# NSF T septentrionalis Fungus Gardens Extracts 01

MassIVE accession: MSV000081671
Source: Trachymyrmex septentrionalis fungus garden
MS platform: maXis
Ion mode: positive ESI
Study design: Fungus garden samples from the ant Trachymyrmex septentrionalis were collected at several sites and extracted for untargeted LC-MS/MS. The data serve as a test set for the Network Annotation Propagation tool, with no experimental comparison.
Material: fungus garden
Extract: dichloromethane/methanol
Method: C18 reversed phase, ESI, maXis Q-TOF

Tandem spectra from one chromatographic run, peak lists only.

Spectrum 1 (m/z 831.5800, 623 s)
219.0932 <8>
234.1209 <6>
243.0588 <6>
247.0936 <6>
263.1340 <6>
285.1046 <7>
296.1139 <7>
306.1807 <7>
332.1469 <9>
334.1655 <31>
336.1724 <7>
337.2720 <7>
352.1714 <8>
357.2100 <9>
399.3220 <10>
403.2302 <10>
408.2733 <8>
468.3009 <7>
487.3492 <13>
532.1828 <6>
578.3657 <7>
603.5203 <8>
658.4288 <12>
661.4973 <6>
663.4783 <8>
717.4584 <7>
752.5594 <8>
753.5977 <6>
768.5464 <7>
769.5532 <13>
770.5540 <10>
771.5413 <6>
828.5587 <50>
828.6443 <9>
829.5757 <49>
831.5826 <100>

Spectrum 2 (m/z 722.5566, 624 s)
188.1448 <8>
216.1351 <9>
218.1551 <6>
220.1312 <5>
234.1447 <15>
244.1310 <31>
245.1352 <5>
246.1498 <6>
248.1233 <5>
251.0928 <29>
252.1549 <6>
262.1476 <31>
263.1385 <8>
264.1277 <5>
266.1412 <5>
272.1456 <6>
280.1523 <12>
288.1182 <6>
290.1374 <36>
291.1376 <17>
294.1378 <9>
299.2556 <34>
300.2644 <6>
306.1401 <6>
308.1495 <100>
309.1493 <11>
312.1427 <7>
326.1612 <11>
340.2109 <5>
375.1905 <6>
376.1936 <7>
452.3344 <10>
483.2968 <8>
523.4894 <9>
661.4499 <6>
720.6269 <5>

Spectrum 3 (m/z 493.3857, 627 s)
216.1811 <2>
223.1409 <5>
257.0640 <2>
269.1360 <20>
274.1279 <3>
366.1863 <3>
381.2594 <100>
382.2620 <21>
418.4332 <2>
493.3861 <73>

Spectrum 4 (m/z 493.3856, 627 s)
223.1275 <2>
269.1375 <26>
270.1402 <3>
381.2599 <100>
382.2640 <28>
383.2666 <5>
493.3846 <70>

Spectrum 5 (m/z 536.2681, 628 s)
179.1659 <3>
183.1160 <4>
197.1380 <6>
201.1644 <2>
207.9908 <3>
209.1525 <3>
212.1519 <2>
213.1604 <2>
221.1174 <2>
221.1315 <3>
221.1959 <2>
225.1313 <6>
229.1296 <2>
267.2128 <4>
271.2166 <3>
277.1952 <7>
278.2062 <5>
282.2763 <21>
295.2090 <100>
296.2139 <13>
297.2001 <7>
313.2152 <6>
327.3376 <2>
338.2795 <3>
363.1659 <2>
369.2807 <17>
370.2871 <4>
379.2090 <3>
381.2557 <2>
405.1854 <2>
533.3322 <3>
534.5384 <2>

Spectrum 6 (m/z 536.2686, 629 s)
171.1153 <2>
181.1032 <2>
191.1464 <3>
197.1347 <4>
198.1437 <2>
208.0949 <2>
209.1502 <2>
211.1518 <6>
221.1358 <2>
229.1276 <2>
233.2220 <2>
247.2416 <2>
260.0406 <2>
261.2219 <7>
267.2102 <3>
268.0121 <3>
277.1998 <7>
278.2048 <3>
281.3007 <5>
282.2813 <12>
283.2828 <2>
295.2089 <100>
296.2143 <13>
297.2133 <4>
297.3295 <3>
298.2206 <2>
299.3011 <6>
309.1082 <2>
313.2197 <6>
314.2158 <2>
335.2934 <3>
364.3525 <2>
369.2809 <40>
370.2836 <8>
382.3970 <2>
534.5385 <4>

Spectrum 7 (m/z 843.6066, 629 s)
249.1155 <5>
256.1245 <4>
264.1364 <4>
265.1082 <5>
273.0755 <8>
276.2900 <5>
282.1172 <4>
288.0807 <4>
305.2662 <4>
306.1440 <4>
323.1713 <4>
335.1609 <4>
338.2331 <5>
339.1112 <8>
351.1384 <5>
376.1211 <4>
377.1610 <5>
395.1645 <4>
435.2947 <4>
469.2453 <4>
505.2296 <4>
563.3548 <4>
650.4780 <8>
682.3770 <4>
761.6072 <19>
762.6089 <17>
763.6093 <7>
766.5624 <6>
783.5857 <50>
784.6020 <17>
785.5855 <6>
840.3840 <5>
840.6063 <7>
841.3807 <6>
841.7268 <6>
843.6101 <100>

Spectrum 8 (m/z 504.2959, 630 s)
167.9938 <100>
168.0202 <18>
169.0012 <13>
169.9868 <9>
189.1659 <15>
193.1601 <9>
221.2176 <6>
237.1317 <7>
245.2241 <19>
263.2397 <6>
264.2699 <9>
280.1472 <6>
284.2921 <5>
285.3278 <9>
285.8138 <9>
306.0750 <6>
337.2565 <6>
400.2362 <9>
426.1178 <8>
457.2690 <4>
459.2990 <6>
462.3893 <5>
501.0638 <8>
501.4051 <3>
502.2795 <6>
502.3500 <6>
502.4968 <10>

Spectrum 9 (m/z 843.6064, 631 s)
201.0370 <3>
229.0973 <3>
246.1317 <3>
275.0919 <3>
278.1318 <5>
298.0958 <3>
305.1515 <3>
321.0938 <4>
323.1086 <3>
332.1455 <4>
335.2260 <3>
337.0878 <7>
339.1045 <6>
345.3120 <3>
395.1859 <5>
396.1827 <3>
400.2819 <3>
469.2555 <4>
539.3386 <4>
565.2678 <4>
649.4968 <3>
652.4896 <4>
671.4634 <4>
701.7318 <3>
705.5134 <4>
731.4780 <7>
761.6031 <35>
762.6074 <11>
762.9534 <4>
783.5840 <50>
784.5913 <23>
837.4050 <3>
840.3893 <5>
841.3659 <6>
842.0364 <6>
843.6036 <100>

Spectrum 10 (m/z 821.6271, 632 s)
277.1623 <9>
305.1533 <49>
323.1593 <32>
343.1974 <12>
345.2173 <100>
346.2184 <10>
350.3542 <10>
382.2202 <8>
388.2490 <18>
389.2094 <35>
389.2784 <10>
390.2088 <17>
407.2249 <9>
417.2774 <16>
435.2954 <12>
449.3131 <10>
453.2993 <12>
495.3033 <10>
519.3588 <13>
534.9800 <9>
537.3483 <15>
538.3618 <8>
547.4042 <15>
549.4210 <17>
565.4274 <18>
575.4090 <10>
579.4368 <12>
611.4138 <10>
649.4867 <25>
651.4947 <9>
653.4596 <9>
752.5303 <10>
761.6112 <28>
762.6071 <16>
763.6043 <8>
818.7338 <19>

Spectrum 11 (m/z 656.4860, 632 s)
179.0732 <6>
191.0090 <4>
191.0684 <4>
207.0785 <3>
209.0809 <3>
222.1914 <4>
223.0535 <3>
223.0972 <9>
237.1315 <6>
241.0723 <8>
249.0750 <6>
258.1499 <3>
262.1107 <3>
264.1177 <18>
269.1021 <5>
269.1712 <4>
282.1314 <4>
283.1328 <3>
322.1196 <4>
331.1249 <5>
332.1333 <4>
334.2387 <3>
350.2235 <3>
352.6706 <3>
353.3088 <3>
380.3022 <3>
408.3193 <4>
409.3234 <3>
432.2336 <7>
501.3207 <4>
544.3599 <34>
545.3705 <14>
546.3839 <14>
594.3785 <4>
653.6675 <3>
656.4837 <100>

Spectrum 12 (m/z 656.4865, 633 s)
176.0222 <5>
183.0672 <5>
190.1217 <8>
191.1024 <4>
192.1405 <8>
195.0629 <4>
209.1151 <5>
218.1172 <6>
221.0503 <5>
234.0344 <4>
236.1251 <5>
238.1772 <4>
239.0524 <6>
241.0789 <5>
251.0868 <5>
254.1535 <4>
255.1053 <7>
265.1306 <9>
267.0899 <7>
269.1033 <5>
282.1327 <15>
300.2952 <5>
359.3098 <4>
408.3090 <5>
432.2264 <7>
434.2558 <6>
496.8406 <6>
544.2123 <4>
544.3666 <23>
545.3632 <6>
546.3734 <17>
546.4210 <11>
547.3818 <12>
594.3860 <5>
653.5909 <5>
656.4860 <100>

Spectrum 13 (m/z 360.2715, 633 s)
162.8608 <1>
176.0503 <2>
289.1566 <1>
328.1531 <4>
358.3455 <4>
360.2722 <100>

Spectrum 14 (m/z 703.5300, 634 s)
177.0874 <100>
178.0903 <12>
189.1248 <4>
191.1786 <4>
193.1202 <42>
194.1228 <4>
223.0666 <6>
227.0168 <4>
233.2252 <5>
249.1437 <6>
265.1769 <86>
266.1778 <10>
282.2102 <4>
318.2099 <4>
336.2178 <5>
337.2357 <76>
338.2355 <27>
353.2660 <4>
355.2400 <5>
380.2043 <4>
392.2710 <5>
425.3278 <28>
426.3279 <4>
436.2751 <6>
436.2986 <6>
438.2913 <6>
497.3810 <24>
498.3766 <6>
535.3565 <4>
550.4038 <5>
570.9256 <4>
594.3994 <6>
595.4063 <8>
644.5668 <4>
650.4533 <7>
701.5816 <4>

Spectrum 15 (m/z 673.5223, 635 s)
177.0884 <100>
178.0892 <7>
185.1267 <3>
191.1416 <4>
193.0880 <3>
193.1199 <37>
209.1506 <2>
218.1520 <3>
233.1142 <4>
239.0896 <4>
249.2091 <2>
251.2043 <3>
261.2199 <4>
265.1766 <57>
266.1841 <6>
276.1960 <3>
309.2774 <3>
312.2225 <3>
313.2792 <2>
337.2346 <93>
338.2373 <18>
353.2768 <5>
355.2465 <4>
395.3226 <4>
410.3052 <3>
425.3253 <11>
497.3834 <10>
498.3856 <4>
561.4007 <3>
575.5120 <3>
649.4005 <2>
652.6742 <3>
655.4139 <3>
670.9436 <4>
671.5080 <7>
673.5280 <9>

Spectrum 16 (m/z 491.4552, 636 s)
172.9866 <4>
185.0109 <4>
203.0241 <3>
211.1254 <5>
233.9674 <4>
251.1972 <3>
261.2253 <5>
266.2840 <4>
267.2891 <4>
284.2933 <100>
284.3452 <2>
285.2964 <16>
304.9419 <5>
318.7861 <5>
323.2329 <4>
328.1217 <4>
337.1376 <3>
363.1754 <3>
366.3726 <81>
367.3787 <42>
444.8081 <3>
453.2841 <3>
464.2173 <3>
489.2994 <4>
489.3960 <5>

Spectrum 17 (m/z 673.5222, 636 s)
175.0864 <2>
177.0882 <100>
178.0909 <6>
193.1188 <59>
194.1221 <7>
249.1442 <3>
265.1781 <62>
266.1822 <15>
281.2089 <3>
309.1971 <2>
337.2336 <100>
338.2379 <15>
353.2664 <5>
354.2677 <2>
355.2521 <4>
409.2864 <5>
425.3247 <16>
431.1397 <2>
497.3802 <36>
498.3842 <6>
560.3856 <2>
670.5221 <3>
671.4865 <3>

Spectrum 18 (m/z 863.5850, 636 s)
197.0910 <4>
217.1049 <6>
247.0998 <5>
273.1691 <4>
275.0986 <3>
275.1635 <3>
293.0987 <7>
311.1122 <14>
312.1255 <3>
319.1182 <3>
331.2435 <4>
399.1649 <4>
407.2183 <3>
412.1817 <3>
417.1766 <3>
431.2192 <3>
467.2500 <3>
477.2959 <3>
478.2909 <4>
547.4218 <5>
607.4187 <5>
616.3904 <4>
617.3950 <4>
622.4748 <3>
646.4615 <3>
670.4974 <3>
690.4514 <3>
707.5266 <4>
719.5274 <3>
803.5705 <13>
804.5662 <4>
805.4972 <3>
859.6080 <8>
860.6046 <5>
861.5637 <19>
863.5865 <100>

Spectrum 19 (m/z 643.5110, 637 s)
177.0883 <83>
178.0926 <5>
191.0987 <2>
193.1192 <77>
194.1211 <12>
209.1474 <5>
249.1446 <2>
265.1750 <11>
268.1951 <2>
337.2346 <100>
338.2389 <22>
339.2357 <5>
353.2659 <15>
355.2554 <2>
497.3796 <50>
498.3835 <12>
499.3863 <3>
515.3862 <3>

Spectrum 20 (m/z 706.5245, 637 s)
177.0864 <9>
189.1674 <5>
193.1190 <9>
227.1071 <5>
259.0934 <5>
265.1744 <9>
277.1299 <6>
337.2357 <27>
362.2040 <14>
370.0018 <5>
380.2074 <9>
390.2247 <4>
390.2577 <5>
408.2017 <8>
418.2614 <6>
425.3214 <6>
437.2693 <7>
437.2949 <5>
438.2823 <10>
443.2006 <4>
463.3123 <5>
482.2703 <13>
548.4042 <4>
549.4016 <9>
550.4109 <17>
583.3018 <4>
594.4001 <49>
595.4069 <18>
596.4040 <8>
604.4644 <8>
605.4598 <9>
703.4835 <5>
704.4785 <5>
704.5241 <5>
704.6161 <5>
706.5240 <100>

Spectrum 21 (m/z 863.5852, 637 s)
221.1291 <3>
241.0320 <3>
293.1041 <3>
295.1079 <3>
299.0668 <3>
303.1579 <3>
303.2326 <2>
308.2610 <3>
309.0931 <4>
311.1153 <14>
312.1179 <5>
323.1572 <3>
330.1253 <2>
336.2188 <3>
367.1761 <3>
371.1434 <3>
383.0995 <3>
388.2549 <3>
395.1339 <2>
402.1838 <3>
435.9431 <4>
462.6758 <3>
504.2995 <3>
505.2514 <3>
607.4294 <3>
690.4338 <2>
691.4449 <4>
719.5239 <4>
801.5462 <5>
802.5583 <4>
803.5568 <10>
804.5639 <5>
859.6124 <5>
860.6461 <5>
861.5759 <17>
863.5832 <100>

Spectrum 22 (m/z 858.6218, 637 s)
217.0988 <5>
219.0989 <5>
219.1713 <7>
237.1129 <6>
251.1877 <5>
265.1065 <14>
275.0934 <8>
277.0966 <5>
284.1198 <6>
293.0999 <17>
309.0970 <24>
311.1111 <92>
312.1163 <25>
317.1111 <8>
320.1426 <7>
324.1551 <5>
327.1478 <6>
335.1058 <6>
365.1648 <7>
367.1780 <7>
381.1735 <5>
392.1611 <6>
425.1948 <5>
443.2702 <5>
459.3873 <5>
479.3021 <10>
501.2384 <6>
503.2367 <6>
534.4965 <8>
581.2365 <5>
596.3568 <6>
746.4810 <6>
747.5117 <6>
856.5821 <13>
856.7477 <6>
858.6108 <100>

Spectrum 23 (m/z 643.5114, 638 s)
177.0884 <88>
178.0907 <9>
179.1042 <3>
191.1069 <5>
193.1195 <96>
194.1240 <6>
202.0679 <2>
207.1398 <3>
209.1499 <6>
210.1534 <2>
235.1676 <2>
251.1695 <2>
265.1770 <10>
266.1783 <3>
337.2339 <100>
338.2357 <20>
353.2640 <12>
409.2816 <2>
497.3818 <66>
498.3824 <15>
499.3808 <2>
516.3877 <3>
641.5535 <3>

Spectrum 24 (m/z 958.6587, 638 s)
277.2123 <3>
305.2487 <2>
322.2105 <3>
324.1436 <2>
330.1696 <2>
339.1175 <3>
347.1836 <2>
351.1432 <3>
361.1773 <2>
370.1598 <4>
388.1666 <4>
389.1620 <2>
406.1883 <18>
407.1962 <8>
462.2600 <2>
463.2555 <2>
477.3325 <2>
492.2300 <2>
592.3735 <3>
649.4766 <2>
705.5372 <2>
795.5122 <2>
880.6370 <3>
882.6500 <2>
896.6077 <4>
897.5937 <3>
898.6392 <5>
899.6445 <7>
900.6291 <4>
901.7224 <19>
902.6342 <6>
902.7335 <10>
903.6432 <4>
903.7279 <2>
956.6349 <15>
958.6607 <100>

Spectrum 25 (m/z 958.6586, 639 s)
205.0509 <1>
275.0868 <1>
282.2757 <3>
303.1269 <2>
311.1157 <2>
315.1769 <1>
348.2019 <2>
349.1380 <2>
360.1863 <2>
368.6862 <1>
370.1676 <2>
371.1639 <2>
388.1722 <2>
389.1780 <2>
404.1716 <2>
406.1849 <12>
407.1925 <9>
408.1891 <2>
411.1713 <2>
426.2199 <1>
480.2770 <1>
481.2849 <2>
621.4895 <2>
718.4775 <2>
791.4857 <2>
846.5266 <2>
880.6511 <4>
881.6462 <2>
898.6385 <7>
899.6384 <4>
901.7249 <9>
902.7230 <7>
903.7233 <3>
956.6345 <15>
956.7423 <2>
958.6580 <100>

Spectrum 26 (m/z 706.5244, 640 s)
177.0818 <2>
191.0757 <3>
216.1355 <2>
218.1077 <2>
222.1089 <3>
260.1232 <4>
295.2076 <2>
306.1346 <4>
315.3161 <3>
317.1956 <2>
336.2161 <2>
349.1755 <2>
362.1933 <3>
372.2502 <2>
408.2002 <3>
418.2419 <2>
426.2195 <2>
433.3247 <2>
436.2691 <2>
438.2768 <4>
446.3301 <2>
465.2652 <4>
474.3199 <6>
477.3387 <2>
482.2726 <5>
483.2754 <5>
520.3228 <3>
531.3857 <2>
548.3961 <9>
550.4136 <7>
585.3383 <3>
594.4001 <37>
595.4016 <16>
647.3866 <2>
703.5089 <4>
706.5244 <100>

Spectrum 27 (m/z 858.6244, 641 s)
198.0915 <8>
219.1011 <9>
229.1399 <10>
237.1111 <16>
276.0927 <9>
291.0799 <24>
293.0988 <21>
293.1632 <15>
293.3065 <8>
294.1056 <8>
309.0924 <37>
311.1127 <100>
312.1122 <22>
313.0912 <9>
323.1011 <8>
330.1238 <10>
359.1528 <8>
365.1676 <26>
367.1651 <14>
369.1929 <13>
385.1836 <11>
391.2778 <11>
405.2197 <9>
415.1794 <8>
423.2269 <9>
440.2254 <8>
450.2842 <9>
497.3031 <28>
503.2332 <8>
635.3253 <14>
751.4229 <10>
753.5469 <8>
755.3795 <9>
790.9847 <9>
803.5807 <9>
803.9102 <9>

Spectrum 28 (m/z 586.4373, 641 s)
306.1322 <2>
324.2043 <4>
362.1868 <7>
363.1857 <2>
418.2504 <33>
419.2502 <8>
474.3119 <100>
475.3166 <31>
476.3142 <4>
530.3725 <29>
531.3883 <12>
586.4426 <3>

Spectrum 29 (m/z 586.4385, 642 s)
282.1708 <3>
324.2169 <2>
362.1808 <7>
418.2523 <22>
419.2632 <6>
420.2503 <2>
472.8153 <3>
474.3126 <100>
475.3129 <29>
476.3090 <6>
477.3166 <2>
530.3730 <27>
531.3761 <11>
532.3613 <3>

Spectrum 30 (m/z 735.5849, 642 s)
279.1332 <13>
279.1610 <9>
363.2535 <10>
381.2753 <10>
391.2566 <100>
392.2573 <28>
392.2946 <3>
393.2733 <13>
409.2794 <13>
410.2680 <15>
411.2820 <9>
466.3253 <6>
493.3934 <7>
494.3344 <6>
494.3972 <8>
517.4628 <6>
521.4012 <33>
522.4113 <14>
539.4047 <9>
569.3168 <9>
570.3029 <11>
577.4758 <4>
623.4765 <10>
624.4852 <8>
646.2020 <4>
651.5426 <5>
652.5181 <6>
653.4420 <5>
696.0091 <8>
732.4156 <9>

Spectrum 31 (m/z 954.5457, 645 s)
205.1248 <7>
217.1046 <7>
307.2749 <6>
339.0996 <4>
360.1864 <9>
386.1524 <9>
388.1781 <15>
389.1723 <8>
404.1629 <5>
406.1867 <74>
407.1941 <11>
415.1748 <15>
424.2039 <6>
462.2512 <16>
471.2321 <10>
480.2545 <4>
528.2998 <5>
563.2247 <100>
564.2299 <27>
565.2388 <12>
619.2888 <80>
620.2929 <22>
621.3010 <6>
622.3014 <4>
675.3502 <50>
676.3527 <21>
677.3635 <7>
711.2766 <5>
712.2795 <5>
731.4145 <55>
732.4212 <22>
733.4154 <9>
767.3315 <7>
879.4648 <4>
896.6132 <5>
898.6384 <5>

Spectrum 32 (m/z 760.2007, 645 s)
207.0286 <12>
215.1591 <6>
223.0597 <26>
224.0620 <9>
225.0502 <21>
231.0026 <8>
261.1701 <6>
268.9856 <6>
281.0549 <21>
282.0528 <8>
285.0094 <22>
286.0145 <10>
287.0056 <9>
297.0943 <12>
299.0622 <96>
300.0607 <21>
303.0187 <9>
355.0707 <100>
356.0683 <17>
357.0719 <19>
357.1206 <6>
358.0759 <12>
359.0243 <21>
360.0273 <9>
361.0231 <12>
369.1810 <8>
371.1040 <9>
372.0897 <7>
400.9833 <6>
429.0824 <23>
515.3701 <9>
516.3737 <7>
645.4540 <11>
700.5120 <6>
757.5696 <68>
758.5689 <36>

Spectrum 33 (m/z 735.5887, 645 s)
251.1376 <30>
257.2171 <6>
257.2774 <12>
279.1363 <12>
285.1116 <17>
297.1400 <9>
298.1400 <11>
360.3180 <8>
364.2733 <7>
371.1096 <6>
383.1805 <7>
391.2590 <100>
392.2597 <28>
396.4051 <7>
397.4192 <7>
409.2656 <33>
415.1632 <7>
418.2529 <8>
427.2912 <12>
428.2908 <5>
472.2739 <7>
474.3714 <7>
475.4513 <6>
476.3499 <7>
481.2863 <5>
486.0547 <9>
494.4023 <7>
498.3976 <10>
521.3996 <29>
639.3527 <9>
651.5468 <17>
703.4659 <6>
732.4195 <17>
732.4893 <16>
733.4626 <18>
735.5848 <8>

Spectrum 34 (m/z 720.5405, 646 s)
188.1466 <4>
204.0943 <3>
217.1974 <4>
234.1543 <3>
260.2425 <3>
278.1360 <6>
280.1518 <6>
306.1370 <3>
308.1520 <5>
308.2707 <4>
346.2692 <6>
397.2815 <6>
448.8999 <4>
452.3085 <13>
453.2253 <3>
453.3021 <9>
473.0246 <4>
475.2880 <4>
477.5278 <4>
478.2909 <4>
479.2889 <4>
496.2904 <4>
496.3293 <3>
508.3183 <4>
548.4070 <6>
549.3897 <6>
564.4276 <16>
565.4246 <3>
566.4061 <3>
608.4127 <47>
609.4179 <14>
634.4500 <3>
667.5477 <4>
686.7242 <5>
718.5690 <4>
720.5396 <100>

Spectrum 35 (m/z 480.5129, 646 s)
179.9887 <5>
202.0521 <3>
219.1360 <8>
221.1563 <5>
263.0598 <4>
265.2603 <7>
282.0704 <10>
284.2982 <6>
286.3218 <3>
312.3244 <6>
314.1204 <3>
473.9716 <4>
478.3132 <7>
480.5154 <100>

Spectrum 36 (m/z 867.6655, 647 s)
226.1650 <3>
252.2446 <5>
272.1629 <5>
288.1602 <4>
290.1747 <14>
309.1063 <4>
316.1552 <19>
318.1746 <5>
323.1069 <4>
326.1364 <5>
334.1658 <18>
344.1489 <11>
360.1462 <6>
361.1444 <4>
362.1588 <100>
363.1642 <20>
378.1509 <11>
379.2020 <5>
380.1712 <64>
381.1747 <13>
382.1705 <4>
397.1435 <4>
400.2093 <5>
435.2253 <5>
436.2343 <28>
437.2379 <5>
474.3112 <3>
552.0384 <3>
592.2624 <4>
593.2789 <9>
607.4374 <6>
756.5839 <3>
810.5858 <4>
812.6263 <5>
863.6024 <11>
864.5870 <9>

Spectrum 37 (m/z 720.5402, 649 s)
188.1522 <2>
234.1642 <2>
249.1550 <3>
259.2456 <2>
278.1347 <6>
299.1903 <2>
308.1468 <2>
315.2651 <2>
324.1413 <5>
325.1441 <3>
338.1739 <2>
338.2034 <2>
390.2649 <3>
391.2603 <3>
436.2674 <9>
437.2650 <5>
452.3008 <2>
453.3027 <2>
478.2938 <2>
496.2912 <20>
497.2928 <4>
502.3814 <3>
503.3972 <2>
548.3948 <11>
549.3983 <3>
550.4001 <2>
608.4141 <64>
608.5264 <2>
609.4171 <23>
609.4748 <2>
610.4138 <4>
678.5302 <2>
717.4468 <3>
717.5802 <2>
718.4955 <2>
720.5410 <100>

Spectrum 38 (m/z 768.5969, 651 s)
184.0722 <12>
217.0918 <14>
217.1541 <12>
223.0985 <10>
233.0794 <11>
238.0700 <23>
256.0844 <12>
265.0731 <26>
267.0843 <67>
281.1068 <11>
283.0893 <10>
283.2643 <12>
284.1505 <17>
285.0936 <11>
285.1559 <12>
294.1371 <13>
312.1427 <47>
322.2011 <24>
350.1962 <36>
353.2133 <12>
361.1015 <10>
368.2074 <29>
396.2699 <24>
396.3406 <11>
397.2232 <12>
424.2694 <40>
442.2807 <16>
480.3301 <100>
481.3373 <26>
526.4113 <31>
554.4186 <13>
592.4507 <13>
599.4978 <10>
650.4664 <13>
684.5599 <12>
764.7482 <12>

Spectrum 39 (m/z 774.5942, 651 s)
203.0793 <15>
203.1468 <18>
215.1814 <12>
219.1730 <19>
221.0785 <33>
249.0783 <67>
265.0730 <28>
267.0829 <100>
268.0817 <11>
285.0986 <35>
286.0935 <12>
294.2291 <13>
327.1281 <10>
338.1698 <13>
341.1622 <11>
355.0675 <12>
380.2234 <15>
397.2287 <14>
456.3015 <11>
511.3535 <88>
512.3614 <30>
513.3604 <26>
518.3923 <16>
519.3821 <15>
553.3880 <18>
555.4181 <23>
555.4568 <15>
568.4349 <17>
607.4807 <20>
693.9890 <14>
703.4987 <16>
715.5126 <12>
717.5526 <22>
761.6092 <14>
772.5688 <15>
774.5912 <82>

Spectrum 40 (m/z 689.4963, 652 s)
191.1451 <2>
195.0634 <2>
196.0641 <2>
203.0330 <2>
221.0441 <4>
232.1429 <2>
239.0545 <3>
240.0536 <2>
241.0685 <2>
247.1797 <2>
253.1066 <2>
287.2696 <2>
299.2578 <2>
308.1412 <2>
316.1622 <2>
365.1303 <2>
376.3009 <2>
418.2488 <2>
431.1320 <2>
432.2769 <2>
439.2147 <3>
465.2399 <7>
543.2643 <3>
544.2592 <2>
557.2670 <2>
565.3275 <2>
566.3364 <3>
575.5054 <3>
577.3729 <23>
578.3715 <8>
579.3779 <5>
629.4897 <2>
669.4081 <5>
686.4371 <3>
686.4792 <2>
689.4960 <100>
